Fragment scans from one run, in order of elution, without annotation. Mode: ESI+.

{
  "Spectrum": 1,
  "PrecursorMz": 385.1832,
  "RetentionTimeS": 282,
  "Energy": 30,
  "MZ": [367.2274, 339.2329, 97.0646, 160.9305, 109.0658, 225.9183, 124.9953],
  "relInt": [100, 77, 64, 32, 31, 29, 26]
}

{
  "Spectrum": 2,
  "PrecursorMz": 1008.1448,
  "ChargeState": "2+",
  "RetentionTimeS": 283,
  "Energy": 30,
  "MZ": [1008.1473, 216.1228, 184.1695, 166.1589, 202.1070, 285.1812, 298.2015, 385.2709, 367.2604, 858.0486, 499.3045, 284.1870, 485.2845, 1719.0848, 1434.9127, 759.4907, 857.5508, 800.5359, 816.5088, 958.5983, 1435.9189, 568.3609],
  "relInt": [100, 62, 52, 26, 22, 21, 19, 15, 14, 13, 13, 12, 11, 10, 10, 10, 10, 9, 9, 9, 8, 8]
}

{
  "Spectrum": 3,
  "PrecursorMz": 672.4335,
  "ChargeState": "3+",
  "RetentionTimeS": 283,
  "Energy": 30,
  "MZ": [672.4335, 216.1230, 202.1068, 601.0584, 476.3193, 325.7236, 184.1697, 285.1835, 533.3339, 485.2860, 868.5543, 476.8210, 860.0532, 601.3939, 859.5505, 284.6829, 534.3584, 284.1865, 376.2676, 184.0735, 531.4108, 375.7682],
  "relInt": [100, 54, 24, 23, 20, 17, 16, 16, 15, 15, 14, 13, 13, 12, 12, 11, 11, 11, 11, 10, 10, 10]
}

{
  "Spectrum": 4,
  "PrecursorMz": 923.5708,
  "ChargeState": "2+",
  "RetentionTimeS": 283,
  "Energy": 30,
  "MZ": [216.1229, 923.5703, 298.2008, 499.3011, 202.1072, 285.1796, 1548.9357, 674.9208, 533.3333, 166.1589, 391.7434, 1265.7736, 485.2840, 184.0733, 816.5085, 817.0135, 581.3790, 715.9619, 675.4255, 982.5837, 716.4656, 1549.9608],
  "relInt": [100, 91, 26, 21, 21, 20, 19, 19, 16, 16, 15, 15, 15, 14, 14, 13, 13, 13, 12, 12, 11, 11]
}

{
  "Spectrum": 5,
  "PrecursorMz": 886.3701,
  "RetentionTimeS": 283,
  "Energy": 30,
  "MZ": [184.0732, 119.0854, 768.2891, 886.3743, 808.3256, 690.2463, 650.2151, 120.0887, 689.2448, 185.0763, 730.2813, 649.2123, 767.2939, 571.1655, 377.0553, 572.1714, 807.3217, 124.9997, 612.1968, 186.0788, 455.0979, 532.1354],
  "relInt": [100, 50, 19, 17, 16, 15, 11, 10, 8, 7, 6, 6, 5, 4, 4, 3, 3, 2, 2, 2, 2, 2]
}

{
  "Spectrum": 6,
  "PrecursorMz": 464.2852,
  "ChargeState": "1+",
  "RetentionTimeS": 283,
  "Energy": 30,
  "MZ": [74.0963, 193.7970, 123.0803, 55.0541, 151.9217, 263.2340, 133.9416],
  "relInt": [100, 33, 31, 28, 27, 25, 25]
}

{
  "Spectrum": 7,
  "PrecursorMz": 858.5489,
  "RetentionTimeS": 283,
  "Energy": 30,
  "MZ": [184.0731, 629.4160, 675.4560, 124.9998, 185.0765, 753.4102],
  "relInt": [100, 3, 2, 2, 2, 1]
}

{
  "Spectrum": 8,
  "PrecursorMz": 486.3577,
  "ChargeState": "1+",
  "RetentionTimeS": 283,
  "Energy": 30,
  "MZ": [88.1119, 96.1946, 98.3929, 101.0601, 64.5013, 191.6329, 191.7137],
  "relInt": [100, 58, 54, 53, 47, 47, 44]
}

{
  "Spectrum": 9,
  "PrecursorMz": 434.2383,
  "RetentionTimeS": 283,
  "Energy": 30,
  "MZ": [88.1119, 97.0647, 53.0252, 184.0723, 247.0527, 74.0961, 122.0461, 123.0803],
  "relInt": [100, 57, 39, 35, 30, 30, 30, 28]
}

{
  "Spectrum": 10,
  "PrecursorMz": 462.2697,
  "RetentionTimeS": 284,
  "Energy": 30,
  "MZ": [123.1167, 59.0602, 137.9847, 299.8824, 399.8537, 344.3198],
  "relInt": [100, 77, 74, 68, 65, 63]
}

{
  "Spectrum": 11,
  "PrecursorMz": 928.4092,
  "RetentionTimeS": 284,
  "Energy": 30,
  "MZ": [184.0730, 885.3726, 689.2376, 767.2794, 807.3281, 557.3461, 331.3340],
  "relInt": [100, 32, 20, 19, 16, 14, 13]
}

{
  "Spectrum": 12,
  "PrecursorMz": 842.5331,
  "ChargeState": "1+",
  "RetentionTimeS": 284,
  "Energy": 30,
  "MZ": [184.0732, 659.4613, 185.0766, 842.5451, 124.9994, 104.1070],
  "relInt": [100, 2, 2, 2, 2, 1]
}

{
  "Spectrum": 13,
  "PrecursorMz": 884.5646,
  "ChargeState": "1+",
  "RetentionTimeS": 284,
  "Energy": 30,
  "MZ": [184.0732, 119.0853, 689.2432, 767.2858, 649.2082, 807.3174, 701.4753, 613.3821, 124.9995, 571.1656, 884.5631, 104.1070, 737.3719, 729.2833, 611.1907, 185.0763],
  "relInt": [100, 10, 5, 5, 4, 4, 2, 2, 2, 2, 2, 1, 1, 1, 1, 1]
}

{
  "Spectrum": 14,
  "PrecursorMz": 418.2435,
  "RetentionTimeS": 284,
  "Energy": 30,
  "MZ": [88.1120, 59.0604, 113.0600, 120.9721, 299.2650, 213.2460],
  "relInt": [100, 98, 73, 59, 56, 55]
}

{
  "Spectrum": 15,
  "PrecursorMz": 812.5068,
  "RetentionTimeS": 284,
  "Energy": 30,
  "MZ": [184.0731, 86.0962, 124.9998, 185.0765, 671.4904],
  "relInt": [100, 4, 2, 2, 1]
}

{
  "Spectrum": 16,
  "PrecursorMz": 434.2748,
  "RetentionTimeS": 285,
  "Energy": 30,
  "MZ": [88.1115, 123.1160, 112.1107, 238.1813, 59.0606, 58.0245],
  "relInt": [100, 73, 57, 55, 53, 52]
}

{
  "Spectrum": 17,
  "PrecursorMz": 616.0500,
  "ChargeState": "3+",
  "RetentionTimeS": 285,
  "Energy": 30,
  "MZ": [216.1229, 616.0516, 202.1068, 391.7446, 545.0092, 699.4060, 775.4789, 485.2871, 284.6839, 774.9652, 544.6777, 982.5825, 217.1258, 285.1813, 159.0659, 533.3316, 325.7217, 477.9816, 567.3625, 184.1342, 225.1125, 367.2621],
  "relInt": [100, 50, 39, 36, 29, 21, 20, 20, 19, 15, 14, 12, 12, 12, 11, 11, 11, 9, 9, 9, 9, 8]
}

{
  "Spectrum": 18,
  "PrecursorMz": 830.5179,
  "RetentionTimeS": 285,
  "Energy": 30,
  "MZ": [184.0731, 185.0771, 341.3043, 95.0852, 144.1014, 238.0970, 435.7001, 367.2635],
  "relInt": [100, 4, 3, 2, 2, 2, 2, 2]
}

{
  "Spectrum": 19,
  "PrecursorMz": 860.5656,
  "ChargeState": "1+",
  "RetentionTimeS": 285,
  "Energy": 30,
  "MZ": [184.0732, 185.0766, 677.4724, 124.9998, 186.0778, 772.4741],
  "relInt": [100, 4, 3, 2, 1, 1]
}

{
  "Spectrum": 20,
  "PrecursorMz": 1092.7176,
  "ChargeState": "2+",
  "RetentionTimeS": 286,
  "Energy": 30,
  "MZ": [1092.7291, 184.1694, 942.6246, 285.1827, 385.2704, 166.1585, 202.1070, 901.0820, 901.5803, 1719.0867, 759.4970, 943.1274, 942.1246, 2002.2828, 1718.0929, 467.3529, 302.1955, 801.0381, 367.2581, 668.4455, 750.5120, 1435.9159],
  "relInt": [100, 70, 25, 21, 20, 20, 15, 15, 15, 14, 13, 13, 12, 12, 12, 12, 11, 10, 10, 10, 9, 9]
}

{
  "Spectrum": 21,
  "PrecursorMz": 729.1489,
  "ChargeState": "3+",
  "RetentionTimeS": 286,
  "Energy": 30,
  "MZ": [729.1500, 184.0733, 184.1696, 476.3168, 628.4176, 617.8999, 695.7869, 202.1065, 868.5514, 476.8188, 1151.7272, 375.7671, 628.7504, 285.1821, 618.4077, 166.1589, 334.7268, 517.3564, 629.0883, 325.7231, 696.1187, 1002.1419],
  "relInt": [100, 53, 28, 19, 16, 16, 15, 15, 14, 14, 13, 12, 12, 12, 11, 11, 10, 10, 10, 10, 9, 8]
}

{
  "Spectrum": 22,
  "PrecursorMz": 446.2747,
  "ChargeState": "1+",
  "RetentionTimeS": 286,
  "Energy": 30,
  "MZ": [88.1119, 235.5784, 118.4434, 131.9109, 218.0938, 79.4490, 71.8068],
  "relInt": [100, 39, 37, 32, 29, 29, 29]
}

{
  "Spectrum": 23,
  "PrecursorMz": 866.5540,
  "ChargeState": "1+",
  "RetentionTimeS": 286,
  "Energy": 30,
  "MZ": [184.0732, 683.4598, 866.5477, 807.4606, 104.1071, 185.0766, 146.9818, 319.8083, 251.9881, 161.9878, 424.3554, 102.8965, 103.0985],
  "relInt": [100, 13, 4, 4, 4, 3, 2, 2, 2, 2, 2, 2, 2]
}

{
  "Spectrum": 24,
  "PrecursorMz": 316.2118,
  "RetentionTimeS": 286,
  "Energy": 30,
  "MZ": [316.2133, 102.0914, 111.0439, 302.1833],
  "relInt": [100, 98, 83, 62]
}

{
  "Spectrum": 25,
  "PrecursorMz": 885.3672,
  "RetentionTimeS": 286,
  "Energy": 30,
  "MZ": [184.0732, 185.0769, 119.0858, 125.0001, 613.3879, 807.3297, 689.2475, 701.4819, 649.2100, 614.3902, 885.3754],
  "relInt": [100, 7, 4, 3, 2, 2, 2, 2, 1, 1, 1]
}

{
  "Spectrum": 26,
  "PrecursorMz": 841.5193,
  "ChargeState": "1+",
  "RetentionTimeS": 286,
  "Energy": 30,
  "MZ": [184.0732, 185.0769, 658.4538, 124.9996, 186.0772, 657.4479, 104.1069],
  "relInt": [100, 6, 4, 2, 2, 1, 1]
}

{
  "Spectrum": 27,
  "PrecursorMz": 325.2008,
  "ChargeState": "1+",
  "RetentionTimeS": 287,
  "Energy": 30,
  "MZ": [123.0803, 74.8869, 61.8053],
  "relInt": [100, 63, 62]
}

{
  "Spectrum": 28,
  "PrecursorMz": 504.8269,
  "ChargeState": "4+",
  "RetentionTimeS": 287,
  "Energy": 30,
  "MZ": [284.6837, 504.8324, 202.1070, 451.2988, 285.1851, 334.7276, 216.1229, 450.2864, 585.3810, 485.2931, 284.1879, 426.2754, 451.0465, 375.7719, 378.9095, 534.8753, 342.3747],
  "relInt": [100, 90, 82, 75, 69, 61, 55, 52, 46, 43, 43, 40, 40, 39, 37, 34, 32]
}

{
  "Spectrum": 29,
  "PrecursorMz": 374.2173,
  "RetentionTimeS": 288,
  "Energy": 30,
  "MZ": [88.1120, 169.0867, 114.0192, 56.0601],
  "relInt": [100, 89, 52, 51]
}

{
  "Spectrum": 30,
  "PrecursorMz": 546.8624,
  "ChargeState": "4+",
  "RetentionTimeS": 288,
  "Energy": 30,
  "MZ": [546.8658, 159.0654, 717.9486, 334.7274, 585.3796, 284.6834, 429.4656, 1177.5581, 1192.5505, 506.9965, 221.0537, 258.1925, 213.3138],
  "relInt": [100, 49, 39, 38, 37, 34, 32, 31, 30, 28, 25, 25, 23]
}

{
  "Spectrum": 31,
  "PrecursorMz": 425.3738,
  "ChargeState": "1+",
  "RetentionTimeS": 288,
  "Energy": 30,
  "MZ": [150.9056, 73.0426],
  "relInt": [100, 88]
}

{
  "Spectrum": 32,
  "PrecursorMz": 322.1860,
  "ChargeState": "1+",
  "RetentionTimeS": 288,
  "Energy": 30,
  "MZ": [150.5841, 157.3648, 136.0414, 274.7597],
  "relInt": [100, 99, 93, 90]
}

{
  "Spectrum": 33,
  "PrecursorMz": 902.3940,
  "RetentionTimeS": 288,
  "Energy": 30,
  "MZ": [184.0731, 123.1171, 202.1067, 184.0522, 184.1702, 166.1586, 285.1834, 620.3942, 485.2823, 185.0771, 666.3925, 467.3188, 317.3403, 233.9949],
  "relInt": [100, 6, 5, 5, 4, 4, 3, 3, 3, 3, 2, 2, 2, 2]
}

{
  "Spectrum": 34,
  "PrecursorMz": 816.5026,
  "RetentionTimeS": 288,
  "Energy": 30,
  "MZ": [184.0731, 86.0962, 633.4467, 124.9998, 185.0757, 123.1161, 104.1068, 202.1077, 285.1835, 216.1233],
  "relInt": [100, 4, 3, 2, 2, 1, 1, 1, 1, 1]
}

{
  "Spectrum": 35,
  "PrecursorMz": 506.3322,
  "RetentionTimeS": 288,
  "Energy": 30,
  "MZ": [88.1120, 99.0445, 358.2346, 160.9040],
  "relInt": [100, 45, 37, 32]
}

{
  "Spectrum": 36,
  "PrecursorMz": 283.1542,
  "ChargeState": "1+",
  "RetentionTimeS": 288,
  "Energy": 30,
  "MZ": [123.0803],
  "relInt": [100]
}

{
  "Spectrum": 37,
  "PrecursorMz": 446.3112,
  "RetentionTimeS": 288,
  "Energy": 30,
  "MZ": [88.1119, 59.0603, 102.1278, 264.7729, 232.0074],
  "relInt": [100, 39, 37, 29, 29]
}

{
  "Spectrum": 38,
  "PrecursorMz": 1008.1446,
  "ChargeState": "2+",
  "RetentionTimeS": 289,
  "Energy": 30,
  "MZ": [1008.1452, 184.1693, 216.1227, 285.1808, 166.1588, 202.1071, 298.2010, 901.5849, 385.2694, 499.3008, 367.2595, 284.1854, 485.2851, 901.0862, 858.0507, 1719.0835, 759.9964, 801.0357, 568.3618, 1434.9111, 768.4641, 302.1958],
  "relInt": [100, 53, 44, 29, 26, 23, 23, 14, 13, 12, 12, 11, 10, 10, 10, 9, 9, 9, 9, 9, 9, 9]
}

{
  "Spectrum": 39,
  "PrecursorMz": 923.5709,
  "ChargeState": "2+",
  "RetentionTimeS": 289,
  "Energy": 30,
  "MZ": [216.1227, 923.5720, 298.2010, 285.1812, 202.1072, 166.1588, 499.3009, 817.0139, 391.7432, 1549.9447, 1548.9364, 533.3333, 485.2871, 816.5111, 581.3788, 284.1853, 1265.7585, 715.9611, 675.4220, 674.9209, 982.5866, 1266.7656],
  "relInt": [100, 63, 38, 27, 25, 23, 21, 19, 18, 17, 16, 16, 14, 14, 14, 13, 13, 13, 12, 12, 12, 11]
}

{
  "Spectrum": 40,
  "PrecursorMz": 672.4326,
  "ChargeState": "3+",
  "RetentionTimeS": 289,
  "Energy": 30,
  "MZ": [672.4332, 216.1228, 202.1075, 601.3940, 476.3182, 285.1820, 325.7224, 601.0595, 184.1691, 375.7662, 284.1849, 533.3350, 485.2872, 476.8229, 284.6816, 426.2740, 601.7258, 334.7281, 567.3586, 868.5488, 426.7738, 982.5870],
  "relInt": [100, 45, 33, 31, 31, 28, 26, 24, 24, 24, 24, 21, 20, 19, 18, 17, 17, 16, 16, 15, 13, 13]
}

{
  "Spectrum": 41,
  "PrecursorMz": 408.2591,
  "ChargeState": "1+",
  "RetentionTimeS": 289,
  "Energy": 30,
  "MZ": [97.0641, 348.3274, 154.0749, 123.0798],
  "relInt": [100, 88, 88, 84]
}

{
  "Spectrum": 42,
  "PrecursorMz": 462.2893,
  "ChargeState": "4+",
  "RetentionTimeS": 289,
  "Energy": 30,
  "MZ": [202.1079, 216.1238, 285.1837, 384.7368, 391.7451, 462.2895, 250.6570, 250.1522, 406.7582, 882.3256, 408.7539],
  "relInt": [100, 83, 58, 57, 56, 52, 50, 49, 45, 44, 42]
}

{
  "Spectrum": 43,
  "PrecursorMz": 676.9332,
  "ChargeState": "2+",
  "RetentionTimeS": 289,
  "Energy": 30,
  "MZ": [658.9451, 659.4466, 1151.7285, 184.1693, 166.1588, 367.2584, 476.3161, 1152.7251, 676.9327, 202.1078, 659.9434, 508.3537, 850.5466, 184.0732, 868.5528, 608.9009, 284.1854, 325.7231, 485.2856, 508.8540, 285.1837, 768.4622],
  "relInt": [100, 66, 20, 19, 18, 12, 12, 11, 11, 9, 9, 9, 8, 8, 8, 8, 7, 7, 6, 6, 5, 5]
}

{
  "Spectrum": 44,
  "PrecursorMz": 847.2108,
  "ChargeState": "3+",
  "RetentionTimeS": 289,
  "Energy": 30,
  "MZ": [184.0732, 847.2129, 185.0765, 216.1230, 663.4629, 202.1085, 186.0784, 788.4601, 312.7147, 828.5458, 341.2437, 284.1849, 285.1816, 787.4539, 574.8723, 534.3618, 855.8962, 485.2853, 1515.8584, 686.4300, 732.9645, 568.3660],
  "relInt": [100, 13, 8, 4, 4, 3, 2, 2, 2, 2, 2, 2, 2, 2, 1, 1, 1, 1, 1, 1, 1, 1]
}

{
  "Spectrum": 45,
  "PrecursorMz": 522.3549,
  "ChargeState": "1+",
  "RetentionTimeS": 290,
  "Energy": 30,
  "MZ": [120.0574, 486.3188, 381.3358, 59.0603, 88.1116, 71.8821, 91.1113, 425.8696, 215.9058, 485.3106, 97.0647, 290.7495, 455.5088],
  "relInt": [100, 81, 62, 36, 34, 32, 31, 31, 30, 30, 29, 29, 27]
}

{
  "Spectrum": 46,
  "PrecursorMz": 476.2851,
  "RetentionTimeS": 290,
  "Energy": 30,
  "MZ": [59.0603, 88.1117, 68.2287, 123.7170, 67.1392, 74.0745, 65.2768, 162.2999, 59.6915, 125.7993],
  "relInt": [100, 46, 38, 37, 37, 37, 36, 34, 34, 33]
}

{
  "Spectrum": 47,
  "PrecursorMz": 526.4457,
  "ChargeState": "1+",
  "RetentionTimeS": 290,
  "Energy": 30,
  "MZ": [89.0598, 133.0860, 327.2002, 59.0604, 426.3577, 123.0803, 330.6519, 198.8332],
  "relInt": [100, 95, 41, 38, 37, 29, 26, 26]
}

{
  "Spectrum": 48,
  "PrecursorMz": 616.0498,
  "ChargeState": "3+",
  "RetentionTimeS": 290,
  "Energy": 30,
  "MZ": [216.1229, 616.0505, 544.6783, 202.1072, 284.6830, 545.0096, 391.7431, 285.1825, 485.2844, 699.4061, 284.1863, 298.2007, 545.3505, 533.8350, 533.3362, 982.5854, 477.6429, 426.2744, 432.7828, 392.2456, 477.9773, 768.4630],
  "relInt": [100, 62, 50, 49, 41, 37, 34, 32, 32, 31, 24, 24, 24, 22, 22, 19, 19, 19, 18, 17, 15, 15]
}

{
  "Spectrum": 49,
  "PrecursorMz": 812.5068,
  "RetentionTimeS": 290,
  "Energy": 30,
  "MZ": [184.0732, 185.0765, 86.0963, 124.9997, 104.1066, 341.3034, 671.4871, 339.2891],
  "relInt": [100, 3, 3, 2, 2, 1, 1, 1]
}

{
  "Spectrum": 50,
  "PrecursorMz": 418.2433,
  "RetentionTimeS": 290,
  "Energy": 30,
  "MZ": [88.1119, 133.0755, 59.0604, 218.1555, 169.0872],
  "relInt": [100, 70, 49, 41, 39]
}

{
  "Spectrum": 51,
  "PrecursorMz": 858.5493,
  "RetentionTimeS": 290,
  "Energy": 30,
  "MZ": [184.0732, 124.9995, 675.4579, 185.0765, 629.4131, 753.4089],
  "relInt": [100, 3, 2, 2, 1, 1]
}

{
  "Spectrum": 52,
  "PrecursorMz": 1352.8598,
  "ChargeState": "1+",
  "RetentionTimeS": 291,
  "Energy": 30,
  "MZ": [1317.8867, 166.1588, 1316.8901, 184.1695, 1318.8853, 467.3489, 367.2591, 285.1820, 1235.8209, 202.1088, 167.1623, 663.0587, 934.6367, 1234.8164, 468.3537, 750.5265],
  "relInt": [100, 31, 21, 19, 12, 6, 6, 5, 4, 4, 4, 3, 3, 3, 3, 3]
}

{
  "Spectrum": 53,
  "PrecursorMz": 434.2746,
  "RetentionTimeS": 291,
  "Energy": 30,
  "MZ": [88.1120, 59.0603, 121.1024, 309.7589, 74.0961, 241.8138],
  "relInt": [100, 76, 42, 39, 39, 37]
}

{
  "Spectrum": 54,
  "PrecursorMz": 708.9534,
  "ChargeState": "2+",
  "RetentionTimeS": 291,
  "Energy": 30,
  "MZ": [708.9526, 667.9152, 202.1075, 668.4132, 567.3673, 567.8639, 184.0734, 426.2728, 284.1850, 285.1815, 485.2856, 166.1591, 467.3116, 467.8137, 325.7212, 568.3619, 668.9113, 1051.6436, 526.3219, 768.4618, 1251.7461, 526.8256],
  "relInt": [100, 51, 37, 34, 18, 15, 13, 13, 12, 12, 10, 9, 9, 8, 8, 7, 7, 7, 6, 6, 6, 6]
}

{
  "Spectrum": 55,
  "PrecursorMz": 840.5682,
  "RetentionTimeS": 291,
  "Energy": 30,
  "MZ": [184.0732, 657.4481, 185.0767, 781.4399, 124.9994, 658.4514, 186.0775],
  "relInt": [100, 14, 4, 2, 2, 2, 1]
}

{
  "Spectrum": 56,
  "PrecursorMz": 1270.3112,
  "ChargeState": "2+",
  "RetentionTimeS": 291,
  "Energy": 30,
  "MZ": [1270.3082, 298.2016, 499.3163, 524.1733, 1461.2667, 320.3883, 202.9998],
  "relInt": [100, 24, 24, 23, 22, 21, 21]
}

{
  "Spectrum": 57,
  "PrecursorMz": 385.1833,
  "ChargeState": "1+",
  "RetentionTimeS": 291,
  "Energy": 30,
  "MZ": [123.0414, 59.0604, 255.1189, 97.0641, 109.0647, 302.8070, 181.0840, 378.8367],
  "relInt": [100, 93, 86, 64, 64, 47, 47, 45]
}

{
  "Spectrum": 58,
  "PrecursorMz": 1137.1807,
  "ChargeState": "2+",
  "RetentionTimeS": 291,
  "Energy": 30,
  "MZ": [216.1232, 1137.1820, 298.2018, 166.1590, 285.1821, 202.1083, 1030.6257, 1030.1373, 284.1854, 499.2968, 1977.1680, 1978.2118, 1692.9841, 1138.7050, 367.2574, 1031.1123, 159.0660, 429.2245, 485.2797, 299.2076, 533.3301, 1484.0325],
  "relInt": [100, 68, 55, 39, 35, 29, 28, 24, 20, 17, 16, 16, 15, 13, 13, 12, 12, 11, 11, 11, 11, 9]
}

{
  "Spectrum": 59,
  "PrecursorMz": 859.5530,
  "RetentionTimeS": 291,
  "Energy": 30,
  "MZ": [184.0732, 185.0766, 677.4747, 124.9997, 676.4675, 104.1067, 630.4161],
  "relInt": [100, 10, 3, 3, 2, 1, 1]
}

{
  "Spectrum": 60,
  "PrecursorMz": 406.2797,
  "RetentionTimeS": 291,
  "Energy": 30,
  "MZ": [88.1119, 59.0601, 99.0445, 58.9458, 58.0409, 358.3322, 54.0433, 116.0768, 82.0546, 118.1258],
  "relInt": [100, 99, 90, 86, 84, 84, 82, 80, 79, 78]
}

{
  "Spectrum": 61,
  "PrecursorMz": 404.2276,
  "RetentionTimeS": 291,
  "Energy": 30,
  "MZ": [88.1122, 59.0604, 257.8787, 202.1069],
  "relInt": [100, 63, 41, 40]
}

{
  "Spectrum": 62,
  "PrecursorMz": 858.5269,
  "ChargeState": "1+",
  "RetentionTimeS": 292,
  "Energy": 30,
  "MZ": [184.0732, 675.4597, 124.9996, 185.0767, 629.4218, 146.9821, 104.1067],
  "relInt": [100, 3, 3, 2, 1, 1, 1]
}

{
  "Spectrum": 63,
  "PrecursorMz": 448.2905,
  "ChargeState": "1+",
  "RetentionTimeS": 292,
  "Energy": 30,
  "MZ": [59.0604, 88.1119, 99.0438, 243.1650, 178.1575, 428.0319, 102.1117, 65.9287],
  "relInt": [100, 93, 38, 37, 33, 32, 30, 29]
}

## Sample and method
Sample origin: Caenorhabditis elegans
MS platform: Thermo Orbitrap ID-X Tribrid
This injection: medium: NGM plates with OP50, 51 mM NaCl; material: whole worms (day 1 adults); genotype: wild type; method: positive mode lipidomics, C18; time: day 1 adult; chromatography: Reversed phase; Thermo Accucore Vanquish C18+ UHPLC (100 x 2.1mm, 1.5um)
Project: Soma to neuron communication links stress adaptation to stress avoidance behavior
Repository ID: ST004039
